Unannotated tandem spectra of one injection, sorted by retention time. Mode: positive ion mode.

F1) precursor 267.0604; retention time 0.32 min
peak_mz | 191.0754 | 182.0793 | 169.0394 | 166.0587 | 165.0552 | 164.0832 | 156.0776 | 144.0655 | 141.0382 | 138.0528 | 137.0765 | 137.0469 | 136.0763 | 136.0653 | 126.0560 | 123.0431 | 122.0718 | 119.0490 | 110.0712 | 95.0576 | 91.0546 | 76.0403
I(rel) | 7 | 9 | 21 | 17 | 38 | 9 | 26 | 7 | 5 | 11 | 7 | 100 | 59 | 46 | 7 | 17 | 13 | 13 | 67 | 13 | 8 | 8

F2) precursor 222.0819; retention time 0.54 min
peak_mz | 177.0857 | 176.0841 | 175.0888 | 163.0434 | 159.0600 | 158.0616 | 157.0777 | 149.0708 | 148.0659 | 147.0581 | 146.0588 | 135.0576 | 134.0497 | 132.0452 | 131.0678 | 130.0657 | 120.0812 | 117.0380 | 101.0612 | 99.0290 | 91.0229 | 84.0451
I(rel) | 14 | 100 | 20 | 31 | 8 | 85 | 34 | 9 | 13 | 9 | 10 | 17 | 9 | 82 | 10 | 60 | 11 | 15 | 13 | 11 | 31 | 15

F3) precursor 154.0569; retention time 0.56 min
peak_mz | 139.0057 | 126.0557 | 125.0247 | 112.0514 | 110.0606 | 109.0527 | 108.0439 | 95.0200 | 80.0484 | 79.0180 | 78.0339
I(rel) | 8 | 14 | 22 | 41 | 37 | 11 | 100 | 20 | 17 | 10 | 8

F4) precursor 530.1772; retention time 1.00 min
peak_mz | 370.0543 | 206.0987 | 205.0983 | 189.0754 | 188.0722 | 159.0914 | 146.0616 | 144.0839
I(rel) | 4 | 3 | 15 | 14 | 100 | 4 | 12 | 4

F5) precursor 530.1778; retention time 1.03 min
peak_mz | 370.0527 | 274.0935 | 221.0046 | 205.0990 | 189.0763 | 188.0722 | 181.0786 | 171.0343 | 170.0556 | 159.0929 | 146.0610 | 144.0886
I(rel) | 4 | 3 | 3 | 20 | 11 | 100 | 3 | 2 | 3 | 5 | 16 | 2

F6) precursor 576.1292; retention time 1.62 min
peak_mz | 416.0853 | 415.0830 | 398.0748 | 397.0716 | 371.0928 | 353.0823 | 345.1145 | 328.1074 | 327.1035 | 309.0930 | 272.0448 | 255.0373 | 254.0351 | 237.0285 | 236.0246 | 228.0572 | 219.0163 | 218.0143 | 210.0448 | 192.0350 | 174.0242 | 105.0339
I(rel) | 15 | 68 | 24 | 100 | 7 | 12 | 15 | 7 | 37 | 18 | 9 | 8 | 64 | 10 | 91 | 8 | 8 | 93 | 28 | 39 | 41 | 7

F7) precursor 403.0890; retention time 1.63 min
peak_mz | 383.0812 | 339.0936 | 300.0787 | 296.1066 | 295.1027 | 282.0772 | 242.0445 | 225.1108 | 225.0352 | 224.0308 | 198.0527 | 180.0413 | 178.0155 | 162.0556 | 134.0600 | 106.0381 | 105.0350
I(rel) | 2 | 4 | 2 | 3 | 13 | 3 | 2 | 3 | 8 | 100 | 3 | 3 | 2 | 2 | 4 | 2 | 26

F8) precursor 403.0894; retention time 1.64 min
peak_mz | 383.0802 | 339.0952 | 300.0834 | 295.1028 | 282.0720 | 225.0348 | 224.0307 | 180.0410 | 162.0568 | 134.0628 | 106.0392 | 105.0339
I(rel) | 4 | 3 | 3 | 11 | 3 | 10 | 100 | 2 | 3 | 2 | 3 | 29

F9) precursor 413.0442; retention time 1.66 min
peak_mz | 343.0739 | 326.0680 | 325.0639 | 300.0315 | 286.0501 | 268.0416 | 254.0344 | 237.0733 | 236.0245 | 226.0182 | 221.9848 | 218.0099 | 209.9868 | 208.0076 | 192.0372 | 191.9760 | 182.9760 | 174.0259 | 130.0658 | 119.0685 | 118.0662 | 105.0348
I(rel) | 29 | 23 | 100 | 21 | 19 | 33 | 18 | 17 | 18 | 11 | 13 | 17 | 25 | 30 | 32 | 16 | 17 | 35 | 18 | 11 | 99 | 59

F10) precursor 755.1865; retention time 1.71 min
peak_mz | 417.0856 | 416.0854 | 415.0825 | 399.0756 | 398.0752 | 397.0723 | 371.0926 | 353.0841 | 345.1137 | 327.1033 | 309.0925 | 254.0352 | 236.0241 | 218.0145 | 192.0347 | 174.0236
I(rel) | 3 | 16 | 77 | 4 | 22 | 100 | 4 | 7 | 4 | 9 | 4 | 11 | 16 | 13 | 2 | 3

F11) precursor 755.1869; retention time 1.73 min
peak_mz | 417.0859 | 416.0869 | 415.0824 | 399.0754 | 398.0767 | 397.0728 | 371.0925 | 353.0831 | 345.1145 | 327.1047 | 309.0938 | 254.0357 | 236.0252 | 218.0133 | 202.0487 | 192.0338 | 174.0256
I(rel) | 3 | 12 | 69 | 2 | 20 | 100 | 4 | 4 | 5 | 11 | 5 | 13 | 17 | 14 | 3 | 2 | 3

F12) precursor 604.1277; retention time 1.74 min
peak_mz | 443.0786 | 426.0797 | 425.1580 | 425.0706 | 415.0905 | 343.0743 | 342.0669 | 282.0301 | 265.0324 | 264.0200 | 254.0368 | 251.1685 | 248.9809 | 246.0092 | 236.0245 | 225.0358 | 224.0297 | 218.0146 | 202.0492 | 174.0255 | 169.0271 | 105.0345
I(rel) | 12 | 10 | 5 | 47 | 7 | 6 | 8 | 18 | 6 | 25 | 11 | 9 | 27 | 13 | 12 | 13 | 100 | 9 | 15 | 4 | 5 | 7

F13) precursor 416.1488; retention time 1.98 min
peak_mz | 278.0911 | 277.0883 | 260.0771 | 259.0770 | 242.0533 | 225.0733 | 218.0506 | 206.0511 | 192.0359 | 188.0399 | 185.0253 | 174.0240 | 147.0784 | 142.0194 | 136.0765 | 131.0524 | 130.0511 | 129.0658 | 124.0085 | 97.9911 | 91.0546 | 84.0464
I(rel) | 8 | 44 | 15 | 100 | 6 | 5 | 7 | 8 | 8 | 5 | 8 | 5 | 14 | 11 | 9 | 5 | 92 | 9 | 11 | 8 | 22 | 5

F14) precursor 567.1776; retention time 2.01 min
peak_mz | 567.1792 | 523.1835 | 479.1999 | 462.1679 | 377.1221 | 344.1286 | 312.0726 | 309.0834 | 304.0790 | 303.0720 | 288.1060 | 287.1010 | 278.0891 | 277.0873 | 260.0800 | 259.0776 | 242.0527 | 206.0499 | 192.0366 | 142.0190 | 130.0516 | 124.0072
I(rel) | 11 | 4 | 8 | 3 | 3 | 11 | 6 | 3 | 3 | 22 | 4 | 10 | 7 | 59 | 10 | 100 | 3 | 3 | 3 | 3 | 3 | 4

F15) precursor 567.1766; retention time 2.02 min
peak_mz | 567.1785 | 550.1439 | 523.1839 | 479.1958 | 462.1678 | 461.1866 | 395.1287 | 377.1184 | 345.1244 | 344.1286 | 303.0719 | 295.0977 | 287.1029 | 281.0772 | 278.0896 | 277.0865 | 261.0791 | 260.0791 | 259.0768 | 192.0346 | 142.0196 | 130.0513
I(rel) | 10 | 4 | 3 | 6 | 5 | 3 | 5 | 3 | 3 | 20 | 19 | 3 | 9 | 3 | 11 | 59 | 4 | 16 | 100 | 3 | 5 | 3

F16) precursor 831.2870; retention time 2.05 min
peak_mz | 569.1791 | 568.1785 | 567.1765 | 524.1927 | 523.1860 | 480.2020 | 479.1964 | 462.1686 | 461.1835 | 435.1211 | 395.1299 | 377.1180 | 345.1322 | 344.1284 | 309.0832 | 303.0680 | 278.0906 | 277.0872 | 260.0797 | 259.0768
I(rel) | 7 | 28 | 100 | 6 | 17 | 6 | 18 | 5 | 2 | 10 | 3 | 3 | 4 | 27 | 17 | 3 | 3 | 27 | 5 | 34

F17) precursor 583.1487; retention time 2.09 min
peak_mz | 320.1236 | 319.0450 | 309.0832 | 308.0394 | 307.0389 | 301.0246 | 293.0606 | 288.1049 | 287.1015 | 276.0436 | 275.0467 | 274.0420 | 273.0350 | 272.0492 | 270.0780 | 259.0796 | 239.0288 | 234.0222 | 233.0413 | 232.0426 | 157.9941 | 130.0496
I(rel) | 8 | 6 | 10 | 7 | 34 | 5 | 18 | 11 | 100 | 5 | 25 | 29 | 17 | 5 | 16 | 4 | 11 | 36 | 16 | 17 | 5 | 9

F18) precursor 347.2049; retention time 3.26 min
peak_mz | 347.2052 | 345.2086 | 276.1219 | 275.1367 | 240.1351 | 167.1006 | 166.0944 | 151.1133 | 148.0867 | 147.0835 | 142.0187 | 138.1010 | 137.0983 | 125.0942 | 120.0895 | 119.0860 | 117.0707 | 113.0610 | 107.0864 | 95.0860 | 85.0294 | 81.0705
I(rel) | 100 | 9 | 5 | 4 | 5 | 4 | 5 | 5 | 7 | 9 | 5 | 4 | 5 | 4 | 6 | 8 | 3 | 3 | 4 | 8 | 11 | 3

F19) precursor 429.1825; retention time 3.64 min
peak_mz | 257.1255 | 255.1589 | 254.1462 | 253.1430 | 234.1623 | 233.1545 | 227.1482 | 219.1024 | 203.0702 | 197.1005 | 192.1135 | 191.1068 | 189.1630 | 171.0854 | 159.0762 | 157.0667 | 149.1350 | 141.0208 | 137.0596 | 133.1014 | 133.0669 | 119.0880
I(rel) | 6 | 45 | 23 | 100 | 5 | 18 | 8 | 7 | 5 | 7 | 5 | 5 | 6 | 5 | 7 | 10 | 6 | 6 | 15 | 6 | 11 | 5

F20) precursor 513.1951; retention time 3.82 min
peak_mz | 513.1941 | 391.1616 | 379.1624 | 338.1661 | 337.1639 | 299.2387 | 245.1031 | 244.0976 | 243.0891
I(rel) | 20 | 4 | 5 | 18 | 100 | 3 | 3 | 14 | 3

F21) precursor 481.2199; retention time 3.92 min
peak_mz | 478.1758 | 410.2689 | 356.1375 | 354.1211 | 335.2376 | 306.1205 | 305.2114 | 303.2395 | 303.1931 | 302.2328 | 302.1443 | 269.1916 | 269.1549 | 247.1818 | 243.1624 | 209.1309 | 185.1348 | 181.1060 | 180.1035 | 145.1000 | 141.0201 | 122.0981
I(rel) | 4 | 3 | 12 | 5 | 4 | 3 | 13 | 4 | 5 | 8 | 4 | 7 | 3 | 12 | 3 | 3 | 3 | 12 | 100 | 4 | 3 | 5

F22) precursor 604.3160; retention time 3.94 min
peak_mz | 431.3249 | 430.3058 | 403.0860 | 285.2579 | 205.0900 | 204.0880 | 189.1645 | 187.0778 | 186.0779 | 175.1450 | 169.0693 | 168.0666 | 161.1332 | 144.0677 | 139.0636 | 138.0562 | 137.1319 | 135.1183 | 127.0583 | 127.0410 | 126.0567 | 114.0663
I(rel) | 5 | 18 | 5 | 16 | 8 | 79 | 6 | 8 | 56 | 4 | 4 | 65 | 7 | 21 | 4 | 100 | 3 | 5 | 5 | 5 | 39 | 13

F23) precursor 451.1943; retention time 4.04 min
peak_mz | 279.1952 | 279.1582 | 277.1743 | 276.1645 | 276.1388 | 275.1573 | 274.1453 | 273.1496 | 237.1126 | 223.1704 | 217.0341 | 205.1581 | 199.0218 | 190.0587 | 189.0551 | 161.1331 | 152.1087 | 147.0470 | 141.0210 | 123.0431 | 113.0970 | 107.0889
I(rel) | 3 | 5 | 4 | 5 | 3 | 24 | 100 | 5 | 12 | 7 | 4 | 4 | 4 | 5 | 41 | 4 | 6 | 3 | 4 | 4 | 8 | 4

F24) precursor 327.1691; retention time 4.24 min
peak_mz | 267.1233 | 202.0851 | 185.1091 | 184.1055 | 183.1026 | 166.0959 | 165.0930 | 144.1034 | 137.1004 | 119.0868 | 86.0325 | 85.0284
I(rel) | 20 | 2 | 3 | 11 | 100 | 10 | 75 | 8 | 2 | 2 | 4 | 34

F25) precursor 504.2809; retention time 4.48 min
peak_mz | 504.2836 | 486.2769 | 347.2183 | 330.2138 | 330.1665 | 329.2101 | 329.1560 | 328.2505 | 327.1469 | 320.1396 | 272.2126 | 270.1813 | 269.1755 | 227.0722 | 199.0227 | 167.1447 | 161.1359 | 149.1329 | 141.0185 | 137.0610 | 121.1022 | 85.0285
I(rel) | 18 | 3 | 4 | 21 | 4 | 100 | 3 | 25 | 5 | 4 | 4 | 4 | 13 | 3 | 12 | 3 | 3 | 3 | 4 | 4 | 3 | 15

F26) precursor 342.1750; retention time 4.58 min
peak_mz | 342.1748 | 284.1007 | 283.1017 | 201.0796 | 200.0850 | 199.0802 | 183.0670 | 182.0736 | 181.0693 | 163.0752 | 155.0881 | 144.1034 | 129.0024 | 85.0283
I(rel) | 17 | 6 | 37 | 3 | 8 | 100 | 4 | 10 | 87 | 5 | 7 | 9 | 9 | 86

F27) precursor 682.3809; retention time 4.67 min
peak_mz | 682.3785 | 507.3519 | 506.3477 | 337.1092
I(rel) | 47 | 28 | 100 | 5

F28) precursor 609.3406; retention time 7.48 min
peak_mz | 609.3406 | 607.3256
I(rel) | 100 | 33

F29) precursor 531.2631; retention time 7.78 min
peak_mz | 531.2629 | 529.3809 | 431.2306 | 376.1864 | 375.1761 | 319.1127
I(rel) | 100 | 4 | 4 | 3 | 16 | 5

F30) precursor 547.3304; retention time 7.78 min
peak_mz | 510.2784 | 509.2780 | 488.3013 | 487.2970 | 453.2141 | 432.2300 | 431.2375 | 393.1860 | 377.1796 | 376.1775 | 375.1727 | 320.1091 | 319.1122 | 263.0493
I(rel) | 9 | 59 | 5 | 11 | 3 | 10 | 35 | 4 | 4 | 28 | 100 | 3 | 42 | 6

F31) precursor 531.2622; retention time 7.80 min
peak_mz | 531.2622 | 431.2338 | 376.1773 | 375.1740 | 320.1115 | 319.1130
I(rel) | 100 | 3 | 7 | 16 | 4 | 6

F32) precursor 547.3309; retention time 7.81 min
peak_mz | 510.2838 | 509.2803 | 487.2965 | 433.2371 | 432.2354 | 431.2360 | 393.1843 | 376.1754 | 375.1745 | 320.1070 | 319.1107 | 263.0473
I(rel) | 10 | 67 | 16 | 4 | 11 | 52 | 5 | 39 | 100 | 5 | 39 | 11

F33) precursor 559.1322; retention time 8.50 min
peak_mz | 559.1325 | 557.3973
I(rel) | 100 | 2

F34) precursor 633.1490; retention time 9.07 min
peak_mz | 633.1499 | 429.0832 | 373.1048 | 372.1067 | 359.0685 | 358.0652 | 357.0688 | 356.0733 | 355.0724 | 301.0629 | 287.0039 | 286.0130 | 283.0494 | 282.0536 | 281.0489 | 268.9941 | 268.0044 | 242.8481 | 225.0591 | 224.0664 | 223.0621 | 167.0563
I(rel) | 100 | 1 | 1 | 1 | 1 | 1 | 6 | 2 | 3 | 1 | 1 | 1 | 1 | 1 | 1 | 1 | 1 | 1 | 1 | 1 | 1 | 1

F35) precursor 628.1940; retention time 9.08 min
peak_mz | 429.0871 | 372.1025 | 371.1030 | 359.0311 | 358.0652 | 357.0692 | 356.0714 | 355.0714 | 342.0245 | 341.0194 | 300.0609 | 299.0646 | 286.0125 | 285.0093 | 282.0524 | 281.0545 | 266.9993 | 226.0468 | 225.0461 | 224.0683 | 223.0651 | 73.0473
I(rel) | 11 | 6 | 18 | 14 | 6 | 25 | 28 | 100 | 6 | 9 | 10 | 32 | 10 | 29 | 8 | 33 | 16 | 6 | 14 | 12 | 53 | 9

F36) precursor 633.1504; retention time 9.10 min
peak_mz | 633.1498 | 359.0706 | 357.0633 | 356.0697 | 355.0691 | 301.0672 | 223.0652 | 207.0321 | 184.8904 | 80.9489
I(rel) | 100 | 2 | 3 | 2 | 3 | 2 | 2 | 2 | 4 | 2

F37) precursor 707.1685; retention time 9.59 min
peak_mz | 707.1680 | 431.0922 | 374.1010 | 373.1023 | 361.0269 | 360.0256 | 358.0761 | 357.0701 | 356.0715 | 355.0702 | 342.0250 | 341.0213 | 301.0621 | 300.0625 | 299.0620 | 298.0876 | 283.0473 | 281.0547 | 268.9989 | 225.0587 | 224.0706 | 223.0653
I(rel) | 100 | 1 | 1 | 1 | 2 | 1 | 1 | 3 | 2 | 2 | 1 | 1 | 1 | 1 | 1 | 1 | 1 | 1 | 1 | 1 | 1 | 1

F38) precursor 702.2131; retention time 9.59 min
peak_mz | 430.0905 | 429.0899 | 372.1023 | 371.1012 | 361.0338 | 360.0289 | 359.0317 | 357.0663 | 356.0734 | 355.0724 | 343.0225 | 341.0194 | 300.0724 | 299.0645 | 285.0106 | 281.0538 | 267.0009 | 225.0480 | 223.0655 | 149.0480 | 147.0654 | 73.0480
I(rel) | 8 | 26 | 7 | 23 | 7 | 10 | 40 | 19 | 26 | 100 | 6 | 21 | 6 | 32 | 28 | 17 | 18 | 15 | 36 | 6 | 7 | 6

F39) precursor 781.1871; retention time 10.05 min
peak_mz | 781.1881 | 447.1214 | 431.0907 | 430.0888 | 373.0910 | 372.1017 | 361.0275 | 360.0318 | 358.0681 | 357.0704 | 356.0745 | 355.0729 | 343.0214 | 341.0210 | 301.0657 | 300.0722 | 299.0627 | 285.0120 | 282.0506 | 281.0534 | 225.0441 | 223.0688
I(rel) | 100 | 2 | 4 | 2 | 3 | 3 | 3 | 2 | 3 | 8 | 4 | 6 | 1 | 2 | 3 | 2 | 3 | 3 | 3 | 3 | 2 | 3

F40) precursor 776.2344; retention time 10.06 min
peak_mz | 445.1212 | 430.0859 | 429.0905 | 373.0990 | 372.1040 | 371.1021 | 360.0300 | 359.0305 | 357.0684 | 356.0723 | 355.0712 | 342.0169 | 341.0190 | 300.0648 | 299.0623 | 297.0840 | 285.0099 | 281.0529 | 267.0012 | 224.0665 | 223.0655 | 149.0455
I(rel) | 8 | 10 | 26 | 7 | 9 | 25 | 9 | 31 | 18 | 37 | 100 | 7 | 23 | 7 | 28 | 10 | 14 | 24 | 11 | 7 | 29 | 8

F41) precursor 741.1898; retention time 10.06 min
peak_mz | 503.1065 | 416.0397 | 415.0391 | 361.0293 | 360.0291 | 359.0287 | 356.0717 | 355.0738 | 344.9784 | 341.0215 | 301.0652 | 300.0647 | 299.0635 | 283.0480 | 282.0518 | 281.0527 | 239.0950 | 225.0457 | 221.0861 | 167.0589 | 149.0466 | 147.0665
I(rel) | 11 | 13 | 28 | 10 | 13 | 40 | 14 | 22 | 15 | 37 | 10 | 30 | 100 | 10 | 13 | 65 | 26 | 16 | 21 | 13 | 42 | 29

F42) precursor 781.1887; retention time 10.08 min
peak_mz | 781.1865 | 431.0911 | 429.0877 | 373.1035 | 372.1039 | 371.1015 | 361.0298 | 360.0299 | 359.0314 | 358.0670 | 357.0714 | 356.0717 | 355.0709 | 300.0656 | 299.0616 | 285.0106 | 282.0538 | 281.0536 | 266.9970 | 223.0654 | 207.0333 | 149.0477
I(rel) | 100 | 3 | 2 | 2 | 3 | 3 | 5 | 2 | 3 | 3 | 11 | 8 | 9 | 2 | 5 | 4 | 3 | 3 | 3 | 3 | 3 | 2

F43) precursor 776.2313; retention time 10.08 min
peak_mz | 430.0941 | 429.0871 | 415.0335 | 373.0926 | 372.1011 | 371.1029 | 360.0269 | 359.0283 | 357.0714 | 356.0739 | 355.0724 | 343.0193 | 342.0201 | 341.0190 | 299.0636 | 285.0126 | 282.0578 | 281.0536 | 267.0006 | 225.0486 | 223.0662 | 149.0483
I(rel) | 14 | 18 | 8 | 12 | 12 | 30 | 12 | 24 | 16 | 39 | 100 | 10 | 12 | 17 | 30 | 11 | 10 | 24 | 10 | 11 | 28 | 15

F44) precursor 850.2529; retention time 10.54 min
peak_mz | 445.1220 | 430.0905 | 429.0903 | 373.0974 | 372.1018 | 371.1024 | 361.0280 | 360.0298 | 359.0309 | 357.0700 | 356.0719 | 355.0714 | 341.0204 | 300.0645 | 299.0635 | 297.0826 | 285.0111 | 281.0522 | 267.0007 | 223.0653 | 149.0453 | 73.0474
I(rel) | 13 | 7 | 25 | 9 | 10 | 37 | 7 | 7 | 25 | 23 | 36 | 100 | 20 | 7 | 20 | 7 | 14 | 19 | 7 | 18 | 6 | 7

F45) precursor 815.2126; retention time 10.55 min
peak_mz | 417.0381 | 415.0366 | 400.9858 | 359.0282 | 357.0695 | 356.0731 | 355.0721 | 341.0213 | 326.9663 | 300.0643 | 299.0641 | 285.0140 | 282.0515 | 281.0527 | 267.0016 | 239.0978 | 225.0450 | 222.0868 | 221.0861 | 167.0565 | 149.0460 | 147.0657
I(rel) | 7 | 12 | 6 | 17 | 14 | 30 | 100 | 13 | 6 | 11 | 32 | 10 | 9 | 32 | 8 | 19 | 11 | 9 | 30 | 7 | 11 | 14

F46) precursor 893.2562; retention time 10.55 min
peak_mz | 445.1188 | 431.0905 | 430.0907 | 429.0908 | 415.0362 | 373.0924 | 372.1034 | 371.1036 | 360.0281 | 359.0302 | 357.0700 | 356.0717 | 355.0714 | 341.0209 | 300.0642 | 299.0642 | 285.0114 | 281.0544 | 239.0972 | 223.0660 | 221.0848 | 147.0670
I(rel) | 9 | 6 | 13 | 22 | 10 | 7 | 8 | 21 | 7 | 25 | 20 | 34 | 100 | 15 | 9 | 26 | 8 | 19 | 13 | 11 | 12 | 7

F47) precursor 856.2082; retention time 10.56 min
peak_mz | 856.2059 | 448.1189 | 431.0862 | 429.0855 | 374.1031 | 373.0991 | 372.1057 | 371.1024 | 361.0302 | 358.0718 | 357.0692 | 356.0706 | 355.0706 | 343.0163 | 301.0624 | 299.0656 | 285.0104 | 282.0551 | 281.0529 | 225.0561 | 223.0651 | 73.0460
I(rel) | 100 | 18 | 12 | 21 | 13 | 14 | 27 | 16 | 24 | 33 | 58 | 57 | 57 | 14 | 17 | 18 | 13 | 13 | 15 | 13 | 16 | 13

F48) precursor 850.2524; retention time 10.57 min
peak_mz | 445.1226 | 431.1020 | 430.0935 | 429.0938 | 372.1072 | 371.0992 | 360.0291 | 359.0280 | 357.0684 | 356.0738 | 355.0708 | 342.0218 | 341.0192 | 300.0652 | 299.0652 | 297.0855 | 285.0102 | 282.0547 | 281.0489 | 267.0023 | 225.0450 | 223.0671
I(rel) | 16 | 6 | 11 | 12 | 11 | 34 | 10 | 8 | 14 | 27 | 100 | 6 | 11 | 6 | 21 | 6 | 10 | 10 | 16 | 5 | 6 | 17

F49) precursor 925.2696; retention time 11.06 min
peak_mz | 445.1230 | 431.0865 | 430.0903 | 429.0906 | 415.0376 | 373.0982 | 372.1031 | 371.1027 | 360.0290 | 359.0307 | 357.0695 | 356.0723 | 355.0714 | 342.0201 | 341.0215 | 299.0634 | 297.0839 | 285.0110 | 281.0528 | 266.9993 | 223.0664 | 147.0673
I(rel) | 16 | 9 | 17 | 26 | 6 | 8 | 10 | 42 | 9 | 31 | 24 | 36 | 100 | 9 | 19 | 23 | 10 | 15 | 13 | 8 | 19 | 6

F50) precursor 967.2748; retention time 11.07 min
peak_mz | 503.1075 | 445.1217 | 432.0906 | 431.0856 | 430.0899 | 429.0896 | 372.1031 | 371.1007 | 361.0287 | 360.0299 | 359.0315 | 357.0692 | 356.0728 | 355.0728 | 341.0201 | 299.0638 | 285.0128 | 281.0542 | 239.0964 | 223.0665 | 221.0845 | 149.0457
I(rel) | 9 | 15 | 10 | 12 | 19 | 61 | 16 | 31 | 8 | 12 | 38 | 17 | 32 | 100 | 25 | 21 | 8 | 13 | 9 | 12 | 13 | 14

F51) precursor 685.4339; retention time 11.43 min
peak_mz | 685.4365
I(rel) | 100

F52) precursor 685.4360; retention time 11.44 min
peak_mz | 685.4360
I(rel) | 100

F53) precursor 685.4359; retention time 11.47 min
peak_mz | 685.5388 | 685.4365
I(rel) | 1 | 100

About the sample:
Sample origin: Homo sapiens
Acquired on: maXis
This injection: clinical group: pregnant; method: C18 RP-UHPLC, positive, Bruker maXis Impact; treatment: after probiotic supplement; material: urine
Data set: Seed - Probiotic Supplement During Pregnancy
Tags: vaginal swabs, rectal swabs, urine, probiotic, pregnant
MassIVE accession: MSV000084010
